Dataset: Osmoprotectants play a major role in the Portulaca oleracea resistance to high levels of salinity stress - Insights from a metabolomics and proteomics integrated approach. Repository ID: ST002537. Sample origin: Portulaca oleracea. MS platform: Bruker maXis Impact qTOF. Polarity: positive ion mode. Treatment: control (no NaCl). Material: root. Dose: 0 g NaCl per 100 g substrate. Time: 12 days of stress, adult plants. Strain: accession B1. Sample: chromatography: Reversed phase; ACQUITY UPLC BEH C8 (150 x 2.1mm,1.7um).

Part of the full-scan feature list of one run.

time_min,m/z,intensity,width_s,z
10.51,308.9,1.4e3,2,-
10.51,430.9,1.3e3,5,-
10.51,320.9,1.2e3,2,-
10.51,662.8,1.2e3,2,-
10.51,410.8,1.1e3,2,-
10.51,467.8,1.1e3,3,-
10.51,334.9,1.0e3,2,-
10.51,507.8,1.0e3,2,-
10.51,368.4,1.0e3,7,-
10.51,486.3,1.0e3,27,-
10.51,634.8,9.8e2,2,-
10.51,648.8,9.0e2,2,-
10.51,467.9,8.5e2,2,-
10.51,868.1,8.2e2,13,-
10.52,511.8,1.0e3,2,-
10.53,297.9,1.4e3,6,-
10.53,297.2,1.0e3,3,-
10.53,308.2,9.9e2,8,-
10.53,681.2,9.6e2,5,-
10.53,983.7,8.5e2,4,-
10.54,681.5,1.0e3,10,-
10.54,433.3,8.5e2,7,-
10.55,362.9,1.1e3,8,-
10.55,897.1,1.1e3,23,-
10.55,817.3,8.6e2,15,-
10.55,777.9,8.2e2,3,-
10.57,301.1,1.3e3,3,-
10.57,816.9,9.4e2,13,-
10.58,473.8,1.0e3,29,-
10.58,1012.7,8.4e2,11,-
10.58,327.1,8.3e2,4,-
10.59,388.2,9.6e2,12,-
10.61,307.2,2.5e3,6,-
10.61,294.9,2.4e3,2,-
10.61,301.1,1.4e3,3,-
10.61,378.9,1.2e3,7,-
10.61,713.6,9.8e2,9,-
10.62,301.1,1.4e3,3,-
10.62,362.9,1.4e3,7,-
10.62,354.3,9.9e2,15,-
10.62,868.1,8.2e2,9,-
10.63,722.5,9.3e2,30,-
10.63,984.2,9.0e2,13,-
10.63,926.2,9.0e2,50,-
10.64,327.0,9.2e2,12,-
10.65,327.2,1.6e3,7,-
10.66,294.9,2.6e3,5,-
10.66,301.1,1.0e3,3,-
10.66,867.6,8.8e2,10,1
10.66,327.2,1.6e3,7,-
10.66,285.0,1.5e3,24,-
10.66,983.7,8.7e2,6,-
10.67,430.9,9.8e2,13,-
10.68,751.5,9.4e2,6,-
10.68,838.6,8.9e2,14,-
10.70,816.9,1.2e3,12,-
10.71,316.9,1.2e3,4,-
10.71,839.1,9.1e2,7,-
10.71,836.3,8.7e2,13,-
10.71,758.2,8.2e2,11,-
10.71,307.2,2.3e3,4,-
10.72,308.2,1.2e3,25,-
10.73,293.2,1.3e3,11,-
10.73,681.5,1.3e3,43,-
10.73,362.9,1.2e3,9,-
10.73,896.6,1.1e3,36,-
10.74,301.1,1.7e3,12,-
10.74,327.2,1.5e3,4,-
10.74,430.9,8.4e2,4,-
10.75,307.2,2.0e3,3,-
10.76,664.5,1.3e3,22,-
10.76,294.9,2.4e3,4,-
10.76,327.2,1.4e3,4,-
10.76,327.1,8.1e2,5,-
10.77,662.1,8.8e2,4,-
10.78,778.2,1.2e3,61,-
10.79,781.1,8.9e2,13,-
10.79,913.7,8.8e2,5,-
10.79,354.3,8.7e2,31,-
10.80,758.9,1.2e3,36,-
10.80,1012.7,8.3e2,10,-
10.80,1013.2,8.2e2,19,-
10.81,315.2,1.1e3,14,-
10.81,523.9,1.1e3,59,-
10.81,359.3,8.6e2,3,-
10.81,294.9,2.6e3,3,-
10.81,489.8,9.4e2,18,-
10.83,438.4,1.0e3,43,-
10.83,700.8,8.8e2,12,-
10.83,661.8,8.3e2,4,-
10.84,855.6,1.5e3,28,-
10.84,1042.2,8.2e2,6,-
10.85,307.2,2.1e3,8,-
10.85,719.9,1.1e3,10,-
10.85,839.7,9.2e2,3,-
10.85,955.7,8.6e2,4,-
10.87,285.0,1.6e3,13,-
10.88,327.2,1.4e3,3,-
10.88,758.5,1.1e3,6,-
10.88,662.1,9.2e2,5,-
10.89,362.9,1.3e3,17,-
10.89,306.9,1.1e3,61,-
10.89,839.7,9.6e2,3,-
10.90,339.3,1.5e3,35,-
10.90,353.3,9.4e2,20,-
10.91,862.7,1.2e3,19,-
10.91,954.7,1.1e3,17,-
10.91,430.9,8.2e2,6,-
10.91,894.3,1.0e3,12,-
10.91,301.0,9.7e2,11,-
10.93,381.3,1.6e3,8,-
10.93,362.9,1.4e3,5,-
10.93,739.9,9.4e2,10,-
10.93,751.5,8.9e2,9,-
10.94,293.2,1.5e3,12,-
10.94,344.2,1.2e3,28,-
10.95,854.6,1.8e3,16,-
10.95,867.6,1.1e3,43,-
10.95,863.7,8.2e2,14,-
10.96,839.1,9.5e2,15,-
10.96,883.6,9.4e2,12,1
10.96,461.4,9.2e2,13,-
10.98,838.7,2.4e3,5,1
10.98,700.8,9.9e2,12,-
10.98,874.9,8.5e2,3,-
10.99,482.4,1.0e3,20,-
10.99,868.1,1.0e3,15,-
11.00,897.1,9.0e2,11,-
11.01,327.2,1.5e3,5,-
11.01,486.3,1.0e3,50,-
11.01,809.6,9.0e2,51,-
11.01,913.7,8.8e2,11,-
11.01,836.6,9.0e2,5,-
11.04,369.3,8.9e2,11,-
11.04,719.8,8.9e2,3,-
11.06,353.3,1.2e3,15,-
11.06,1012.7,9.1e2,10,-
11.07,955.2,8.4e2,15,-
11.08,780.6,1.0e3,12,-
11.08,984.2,9.9e2,22,-
11.08,868.1,8.7e2,8,-
11.09,983.7,8.5e2,13,-
11.11,549.4,8.6e2,12,-
11.11,897.1,8.6e2,13,-
11.12,301.1,1.4e3,5,-
11.12,925.7,1.0e3,51,-
11.13,713.6,1.1e3,26,-
11.14,954.7,8.4e2,10,1
11.15,362.9,1.3e3,3,-
11.15,739.5,9.4e2,11,-
11.16,327.2,1.5e3,13,-
11.16,810.1,9.6e2,10,-
11.16,431.2,9.8e2,7,-
11.16,316.9,8.2e2,10,-
11.17,875.0,9.5e2,16,-
11.17,955.2,9.2e2,7,-
11.19,406.3,9.4e2,5,-
11.20,307.2,2.0e3,6,-
11.20,327.0,1.4e3,13,-
11.20,797.6,1.4e3,73,-
11.20,719.9,1.1e3,20,-
11.20,397.3,9.0e2,16,-
11.21,816.9,1.1e3,29,-
11.21,289.2,2.1e3,33,-
11.21,301.1,1.3e3,2,-
11.21,297.2,9.8e2,13,-
11.21,377.3,8.8e2,4,-
11.22,430.9,9.6e2,4,-
11.22,482.4,9.3e2,15,-
11.24,778.6,8.9e2,14,-
11.24,868.1,8.2e2,6,-
11.24,433.3,8.2e2,8,-
11.25,285.0,1.6e3,13,-
11.25,894.3,1.1e3,8,-
11.25,758.2,9.1e2,10,-
11.25,700.8,8.6e2,6,-
11.26,739.9,1.1e3,11,-
11.26,758.5,8.6e2,6,-
11.26,836.3,8.6e2,10,-
11.27,549.4,9.6e2,18,-
11.28,362.9,1.4e3,10,-
11.29,954.7,8.3e2,4,-
11.30,797.9,8.8e2,2,-
11.31,307.2,2.4e3,8,-
11.31,327.1,1.5e3,6,-
11.31,839.1,1.2e3,11,-
11.33,473.8,1.1e3,12,-
11.33,722.5,9.7e2,40,-
11.33,431.2,8.4e2,9,-
11.35,293.2,1.4e3,45,-
11.35,662.1,8.6e2,3,-
11.36,294.9,2.5e3,2,-
11.36,388.3,8.5e2,2,-
11.37,362.9,9.9e2,6,-
11.37,664.5,8.4e2,6,-
11.38,297.9,9.0e2,3,-
11.39,720.2,1.1e3,16,-
11.40,285.0,1.9e3,15,-
11.40,461.4,1.1e3,22,-
11.40,430.9,8.8e2,8,-
11.41,301.1,1.6e3,4,-
11.41,700.8,8.6e2,7,-
11.41,433.3,8.6e2,5,-
11.43,438.4,1.0e3,16,-
11.46,354.3,9.6e2,16,-
11.46,809.6,9.4e2,18,-
11.46,810.1,8.8e2,12,-
11.46,723.0,9.9e2,3,-
11.46,983.7,9.8e2,14,-
11.48,297.9,8.3e2,9,-
11.49,955.2,8.6e2,15,-
11.50,327.2,1.3e3,4,-
11.52,301.1,1.3e3,9,-
11.52,780.6,8.3e2,13,-
11.53,327.1,1.6e3,5,-
11.53,362.9,1.4e3,10,-
11.54,372.3,1.3e3,23,-
11.56,647.5,1.5e3,2,-
11.56,323.1,2.6e3,2,1
11.56,388.2,9.4e2,14,-
11.57,344.2,9.8e2,21,-
11.57,359.3,9.7e2,5,-
11.58,327.2,1.8e3,6,-
11.58,339.3,1.3e3,10,-
11.58,838.6,8.7e2,44,-
11.58,664.5,8.3e2,9,-
11.59,409.4,1.9e3,2,-
11.59,855.6,1.1e3,23,-
11.59,894.3,9.6e2,8,-
11.60,323.1,2.3e3,2,-
11.60,307.2,2.2e3,6,-
11.60,631.5,1.5e3,8,-
11.60,301.1,1.3e3,7,-
11.61,489.8,1.1e3,6,-
11.61,353.3,1.1e3,34,-
11.61,836.6,8.3e2,7,-
11.63,461.4,1.2e3,69,-
11.63,315.2,8.4e2,15,-
11.64,409.4,1.7e3,3,-
11.64,453.4,1.2e3,2,-
11.64,720.2,8.2e2,3,-
11.65,647.5,2.3e3,5,-
11.65,913.7,9.6e2,8,-
11.65,299.2,8.5e2,7,-
11.65,739.5,8.3e2,14,-
11.66,700.8,9.7e2,27,-
11.66,327.0,9.6e2,8,-
11.67,339.3,1.1e3,6,-
11.67,719.9,1.0e3,16,-
11.67,397.3,8.2e2,9,-
11.69,1013.2,9.1e2,28,-
11.69,700.5,8.8e2,4,-
11.70,473.8,9.8e2,21,-
11.70,664.5,9.3e2,9,-
11.70,780.6,9.2e2,8,-
11.70,479.3,8.6e2,7,-
11.71,430.9,8.2e2,17,-
11.71,453.5,1.1e3,4,-
11.72,308.2,9.8e2,16,-
11.72,476.4,8.9e2,3,-
11.73,649.5,1.0e3,13,-
11.73,778.6,8.6e2,13,-
11.74,362.9,1.6e3,8,-
11.74,453.5,1.4e3,3,-
11.74,868.1,1.1e3,40,-
11.74,363.3,8.2e2,8,-
11.75,409.4,2.5e3,9,1
11.75,388.2,9.0e2,6,-
11.75,739.5,1.0e3,13,-
11.75,431.2,8.4e2,6,-
11.76,307.2,2.4e3,11,-
11.76,631.5,2.2e3,11,1
11.76,855.6,9.1e2,9,-
11.76,720.2,8.5e2,9,-
11.77,285.0,1.7e3,26,-
11.77,758.5,9.0e2,16,-
11.78,301.1,1.3e3,3,-
11.78,550.6,8.8e2,3,-
11.79,294.9,2.4e3,3,-
11.79,984.2,8.9e2,10,-
11.80,393.4,1.6e3,15,-
11.80,359.3,9.2e2,8,-
11.80,777.9,8.2e2,10,-
11.80,836.3,8.2e2,25,-
11.80,491.4,1.1e3,15,-
11.81,839.1,1.0e3,18,-
11.82,475.4,2.0e3,13,-
11.82,327.2,1.6e3,5,-
11.82,453.5,1.5e3,5,-
11.82,301.1,1.4e3,5,-
11.83,388.2,9.4e2,6,-
11.83,810.1,8.5e2,17,-
11.84,896.6,1.1e3,43,-
11.84,662.2,1.0e3,6,-
11.85,647.5,1.1e3,2,-
11.86,294.9,2.5e3,4,-
11.86,339.3,1.1e3,16,-
11.86,549.4,1.1e3,18,-
11.86,433.3,8.6e2,17,-
11.88,307.2,2.6e3,4,-
11.88,327.2,1.5e3,8,-
11.89,522.6,9.6e2,6,-
11.90,894.6,9.5e2,7,-
11.90,925.7,9.6e2,16,-
11.92,301.1,1.8e3,5,-
11.92,362.9,1.5e3,8,-
11.92,324.2,1.3e3,21,-
11.94,468.4,1.1e3,17,-
11.94,693.5,9.4e2,4,-
11.95,431.2,8.2e2,13,-
11.96,647.5,1.7e3,14,1
11.96,739.9,8.8e2,10,-
11.96,867.6,8.5e2,13,-
11.97,523.9,9.4e2,6,-
11.98,327.2,1.3e3,13,-
11.98,362.9,1.0e3,4,-
11.99,719.9,1.1e3,7,-
11.99,388.2,1.0e3,7,-
11.99,739.5,8.8e2,3,-
11.99,955.2,8.3e2,4,-
12.00,751.5,1.0e3,18,-
12.01,926.2,9.2e2,11,-
12.03,329.2,2.1e3,106,-
12.03,327.2,1.6e3,6,-
12.04,409.4,8.7e2,7,-
12.05,372.3,1.5e3,68,-
12.05,855.3,8.9e2,5,-
12.06,301.1,1.1e3,5,-
12.06,430.9,1.0e3,12,-
12.07,297.9,1.1e3,4,-
12.07,897.1,9.4e2,45,-
12.07,836.3,8.4e2,5,-
12.08,954.7,1.1e3,3,-
12.08,886.6,1.1e3,16,-
12.08,637.5,8.8e2,8,-
12.08,495.8,8.3e2,11,-
12.09,293.2,1.5e3,25,-
12.09,1013.2,9.2e2,3,-
12.09,523.8,8.3e2,8,-
12.09,653.5,8.3e2,15,-
12.10,307.2,2.3e3,2,-
12.10,838.6,1.2e3,14,-
12.10,816.9,8.7e2,24,-
12.10,885.6,1.5e3,17,-
12.10,874.6,9.6e2,17,-
12.10,409.4,9.0e2,5,-
12.10,353.3,8.2e2,29,-
12.11,626.6,1.6e3,7,-
12.12,371.2,2.6e3,3,-
12.12,295.0,2.1e3,3,-
12.12,864.7,2.0e3,12,1
12.12,438.4,9.6e2,35,-
12.12,720.2,9.4e2,14,-
12.13,869.7,1.1e3,14,-
12.14,1070.8,1.0e3,5,-
12.14,627.6,9.4e2,8,-
12.14,700.5,8.2e2,8,-
12.15,301.0,1.2e3,17,-
12.15,637.5,1.1e3,5,1
12.15,722.5,9.4e2,12,-
12.15,377.3,9.0e2,4,-
12.15,896.6,9.2e2,15,-
12.16,307.2,2.2e3,5,-
12.16,616.5,1.4e3,4,-
12.17,362.9,1.5e3,11,-
12.17,758.9,1.2e3,17,-
12.17,388.2,1.2e3,11,-
12.17,489.8,9.8e2,5,-
12.17,867.6,8.8e2,9,-
12.18,285.0,1.7e3,5,-
12.18,855.9,9.2e2,9,-
12.19,327.1,1.6e3,14,-
12.19,874.9,1.1e3,14,-
12.19,1013.2,8.2e2,9,-
12.20,836.3,9.3e2,2,-
12.20,424.9,8.5e2,7,-
12.21,482.4,1.1e3,14,-
12.21,523.9,9.2e2,7,-
12.22,623.1,8.2e2,7,-
12.23,307.2,2.4e3,13,-
12.23,506.9,9.4e2,3,-
12.25,486.3,1.0e3,81,-
12.26,301.1,1.6e3,11,-
12.27,362.9,1.2e3,3,-
12.27,720.2,9.6e2,3,-
12.28,522.6,9.4e2,6,-
12.29,285.0,1.8e3,17,-
12.29,777.9,9.9e2,13,-
12.29,299.2,9.0e2,9,-
12.29,809.6,8.5e2,14,-
12.30,339.3,1.4e3,19,-
12.30,430.9,1.1e3,11,-
12.30,661.8,9.1e2,11,-
12.30,868.1,8.7e2,10,-
12.31,495.8,8.2e2,4,-
12.33,327.2,1.4e3,3,-
12.33,378.9,9.6e2,5,-
12.33,752.0,8.6e2,3,-
12.34,664.5,1.1e3,21,-
12.35,839.1,9.5e2,22,-
